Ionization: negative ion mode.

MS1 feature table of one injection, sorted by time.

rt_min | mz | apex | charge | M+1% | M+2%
11.16 | 140.866 | 8.1e0 | - | - | -
11.16 | 134.985 | 7.1e0 | - | - | -
11.18 | 134.890 | 2.7e1 | - | - | -
11.18 | 405.267 | 1.5e1 | - | - | -
11.18 | 143.866 | 1.2e1 | - | - | -
11.19 | 161.849 | 8.6e0 | - | - | -
11.19 | 144.901 | 6.1e0 | - | - | -
11.20 | 125.873 | 4.3e1 | - | - | -
11.20 | 297.147 | 1.4e1 | - | - | -
11.20 | 171.834 | 6.1e0 | - | - | -
11.21 | 195.809 | 6.3e1 | - | - | -
11.21 | 159.869 | 1.3e1 | - | - | -
11.21 | 297.154 | 1.2e1 | - | - | -
11.21 | 122.893 | 8.0e0 | - | - | -
11.22 | 117.932 | 2.1e1 | - | - | -
11.22 | 153.870 | 1.2e1 | - | - | -
11.24 | 177.846 | 1.2e1 | - | - | -
11.25 | 115.920 | 4.7e1 | - | - | -
11.25 | 102.948 | 1.6e1 | - | - | -
11.25 | 103.917 | 1.0e1 | - | - | -
11.26 | 137.012 | 2.7e1 | - | - | -
11.26 | 136.874 | 2.9e1 | - | - | -
11.26 | 112.982 | 7.1e0 | - | - | -
11.27 | 162.840 | 5.8e1 | - | - | -
11.27 | 485.286 | 1.7e1 | - | - | -
11.27 | 183.013 | 1.3e1 | - | - | -
11.27 | 179.841 | 1.1e1 | - | - | -
11.27 | 207.832 | 6.1e0 | - | - | -
11.28 | 100.932 | 2.4e1 | - | - | -
11.28 | 201.803 | 1.4e1 | - | - | -
11.28 | 126.880 | 8.8e0 | - | - | -
11.29 | 485.277 | 1.7e1 | - | - | -
11.29 | 159.876 | 1.0e1 | - | - | -
11.29 | 118.988 | 7.1e0 | - | - | -
11.30 | 134.986 | 9.1e0 | - | - | -
11.30 | 318.725 | 9.0e0 | - | - | -
11.31 | 168.837 | 5.2e1 | - | - | -
11.32 | 172.833 | 6.4e1 | - | - | -
11.32 | 151.878 | 7.1e0 | - | - | -
11.32 | 442.157 | 6.1e0 | - | - | -
11.34 | 195.812 | 6.3e1 | - | - | -
11.34 | 178.831 | 7.1e0 | - | - | -
11.36 | 180.855 | 1.2e1 | - | - | -
11.36 | 103.920 | 1.0e1 | - | - | -
11.37 | 137.008 | 2.8e1 | - | - | -
11.37 | 162.839 | 6.5e1 | - | - | -
11.38 | 214.818 | 6.1e0 | - | - | -
11.39 | 137.011 | 3.9e1 | - | - | -
11.39 | 266.151 | 1.2e1 | - | - | -
11.40 | 125.871 | 3.1e1 | - | - | -
11.40 | 141.863 | 1.5e1 | - | - | -
11.41 | 199.804 | 4.8e1 | - | - | -
11.41 | 129.870 | 6.1e0 | - | - | -
11.42 | 136.875 | 2.5e1 | - | - | -
11.43 | 125.875 | 3.6e1 | - | - | -
11.43 | 176.832 | 1.3e1 | - | - | -
11.43 | 163.863 | 1.1e1 | - | - | -
11.43 | 134.985 | 8.5e0 | - | - | -
11.43 | 135.895 | 7.3e0 | - | - | -
11.44 | 146.934 | 1.0e1 | - | - | -
11.46 | 102.945 | 1.3e1 | - | - | -
11.46 | 162.982 | 9.1e0 | - | - | -
11.47 | 295.740 | 7.1e0 | - | - | -
11.48 | 297.152 | 1.6e1 | - | - | -
11.48 | 135.905 | 1.1e1 | - | - | -
11.48 | 339.207 | 1.0e1 | - | - | -
11.48 | 206.827 | 7.1e0 | - | - | -
11.49 | 201.800 | 1.1e1 | - | - | -
11.49 | 112.986 | 9.1e0 | - | - | -
11.50 | 162.841 | 5.2e1 | - | - | -
11.51 | 160.844 | 6.2e1 | - | - | -
11.52 | 141.872 | 1.3e1 | - | - | -
11.53 | 195.811 | 6.4e1 | - | - | -
11.54 | 171.834 | 8.1e0 | - | - | -
11.54 | 134.989 | 6.1e0 | - | - | -
11.57 | 103.919 | 8.1e0 | - | - | -
11.58 | 405.268 | 2.1e1 | - | - | -
11.58 | 339.198 | 9.1e0 | - | - | -
11.58 | 135.899 | 6.1e0 | - | - | -
11.59 | 137.006 | 3.0e1 | - | - | -
11.59 | 100.929 | 2.5e1 | - | - | -
11.59 | 183.013 | 1.0e1 | - | - | -
11.59 | 145.930 | 7.8e0 | - | - | -
11.59 | 101.940 | 7.4e0 | - | - | -
11.59 | 206.973 | 6.1e0 | - | - | -
11.59 | 159.873 | 8.1e0 | - | - | -
11.59 | 118.924 | 7.2e0 | - | - | -
11.60 | 143.861 | 1.0e1 | - | - | -
11.61 | 134.874 | 1.8e1 | - | - | -
11.63 | 117.929 | 2.0e1 | - | - | -
11.63 | 134.896 | 1.8e1 | - | - | -
11.63 | 126.878 | 6.1e0 | - | - | -
11.64 | 146.941 | 8.1e0 | - | - | -
11.64 | 127.872 | 2.5e1 | - | - | -
11.64 | 295.732 | 6.1e0 | - | - | -
11.65 | 168.837 | 6.2e1 | - | - | -
11.65 | 100.929 | 2.4e1 | - | - | -
11.65 | 138.873 | 2.3e1 | - | - | -
11.65 | 297.157 | 1.7e1 | - | - | -
11.66 | 311.165 | 8.1e0 | - | - | -
11.69 | 134.885 | 4.1e1 | - | - | -
11.69 | 206.822 | 9.1e0 | - | - | -
11.69 | 233.146 | 6.1e0 | - | - | -
11.69 | 485.285 | 1.9e1 | - | - | -
11.69 | 114.936 | 1.1e1 | - | - | -
11.69 | 140.868 | 9.1e0 | - | - | -
11.69 | 159.863 | 9.1e0 | - | - | -
11.71 | 241.794 | 6.1e0 | - | - | -
11.72 | 136.880 | 3.1e1 | - | - | -
11.73 | 102.912 | 1.0e1 | - | - | -
11.73 | 207.831 | 7.1e0 | - | - | -
11.74 | 606.265 | 6.1e0 | - | - | -
11.75 | 103.917 | 7.1e0 | - | - | -
11.76 | 183.014 | 9.1e0 | - | - | -
11.77 | 115.920 | 4.8e1 | - | - | -
11.77 | 179.840 | 8.8e0 | - | - | -
11.77 | 118.993 | 6.1e0 | - | - | -
11.78 | 265.149 | 4.5e1 | - | - | -
11.78 | 117.931 | 1.6e1 | - | - | -
11.78 | 178.977 | 8.7e0 | - | - | -
11.79 | 173.826 | 6.1e0 | - | - | -
11.80 | 137.007 | 2.9e1 | - | - | -
11.80 | 138.877 | 1.9e1 | - | - | -
11.82 | 162.986 | 8.1e0 | - | - | -
11.82 | 123.902 | 6.1e0 | - | - | -
11.83 | 161.867 | 1.3e1 | - | - | -
11.83 | 316.717 | 8.1e0 | - | - | -
11.84 | 136.875 | 3.3e1 | - | - | -
11.84 | 201.804 | 1.2e1 | - | - | -
11.84 | 486.289 | 1.0e1 | - | - | -
11.84 | 163.851 | 9.1e0 | - | - | -
11.84 | 135.899 | 9.1e0 | - | - | -
11.84 | 151.872 | 6.1e0 | - | - | -
11.85 | 102.945 | 1.6e1 | - | - | -
11.86 | 143.863 | 1.2e1 | - | - | -
11.86 | 162.840 | 6.2e1 | - | - | -
11.87 | 405.267 | 2.0e1 | - | - | -
11.87 | 136.900 | 1.2e1 | - | - | -
11.87 | 173.833 | 7.4e0 | - | - | -
11.87 | 153.869 | 7.1e0 | - | - | -
11.88 | 103.918 | 9.1e0 | - | - | -
11.89 | 168.838 | 5.6e1 | - | - | -
11.89 | 102.952 | 1.9e1 | - | - | -
11.89 | 151.875 | 8.1e0 | - | - | -
11.89 | 190.839 | 6.1e0 | - | - | -
11.90 | 174.828 | 3.9e1 | - | - | -
11.90 | 134.896 | 3.2e1 | - | - | -
11.90 | 129.871 | 8.1e0 | - | - | -
11.91 | 180.861 | 9.1e0 | - | - | -
11.91 | 182.858 | 7.5e0 | - | - | -
11.93 | 887.684 | 9.1e0 | - | - | -
11.94 | 183.024 | 8.1e0 | - | - | -
11.96 | 168.835 | 5.3e1 | - | - | -
11.96 | 485.283 | 2.3e1 | - | - | -
11.97 | 176.835 | 1.5e1 | - | - | -
11.99 | 164.836 | 2.6e1 | - | - | -
11.99 | 405.266 | 1.8e1 | - | - | -
11.99 | 122.897 | 7.8e0 | - | - | -
11.99 | 159.885 | 7.1e0 | - | - | -
12.00 | 485.273 | 2.1e1 | - | - | -
12.00 | 135.900 | 9.1e0 | - | - | -
12.00 | 153.869 | 6.1e0 | - | - | -
12.02 | 102.950 | 1.7e1 | - | - | -
12.02 | 112.985 | 9.1e0 | - | - | -
12.02 | 159.859 | 8.2e0 | - | - | -
12.06 | 465.327 | 8.1e0 | - | - | -
12.06 | 102.909 | 6.1e0 | - | - | -
12.07 | 168.836 | 6.0e1 | - | - | -
12.07 | 316.738 | 1.3e1 | - | - | -
12.07 | 320.723 | 6.1e0 | - | - | -
12.08 | 117.925 | 2.4e1 | - | - | -
12.08 | 206.974 | 8.9e0 | - | - | -
12.10 | 201.800 | 9.1e0 | - | - | -
12.10 | 135.904 | 8.8e0 | - | - | -
12.12 | 118.901 | 1.0e1 | - | - | -
12.12 | 183.014 | 9.1e0 | - | - | -
12.13 | 160.840 | 5.5e1 | - | - | -
12.13 | 136.875 | 3.8e1 | - | - | -
12.13 | 114.935 | 8.2e0 | - | - | -
12.13 | 100.931 | 2.7e1 | - | - | -
12.14 | 485.287 | 3.5e1 | - | - | -
12.15 | 125.874 | 3.2e1 | - | - | -
12.15 | 129.870 | 6.1e0 | - | - | -
12.16 | 163.865 | 1.3e1 | - | - | -
12.17 | 125.871 | 2.5e1 | - | - | -
12.17 | 146.939 | 7.1e0 | - | - | -
12.18 | 178.835 | 8.1e0 | - | - | -
12.19 | 179.843 | 7.1e0 | - | - | -
12.19 | 137.006 | 3.1e1 | - | - | -
12.19 | 136.871 | 2.8e1 | - | - | -
12.19 | 117.928 | 2.5e1 | - | - | -
12.19 | 135.899 | 7.8e0 | - | - | -
12.19 | 219.846 | 7.1e0 | - | - | -
12.21 | 485.280 | 3.2e1 | - | - | -
12.21 | 459.289 | 6.1e0 | - | - | -
12.22 | 178.859 | 1.5e1 | - | - | -
12.22 | 311.163 | 1.5e1 | - | - | -
12.23 | 100.931 | 2.8e1 | - | - | -
12.23 | 183.013 | 1.1e1 | - | - | -
12.23 | 265.139 | 6.1e0 | - | - | -
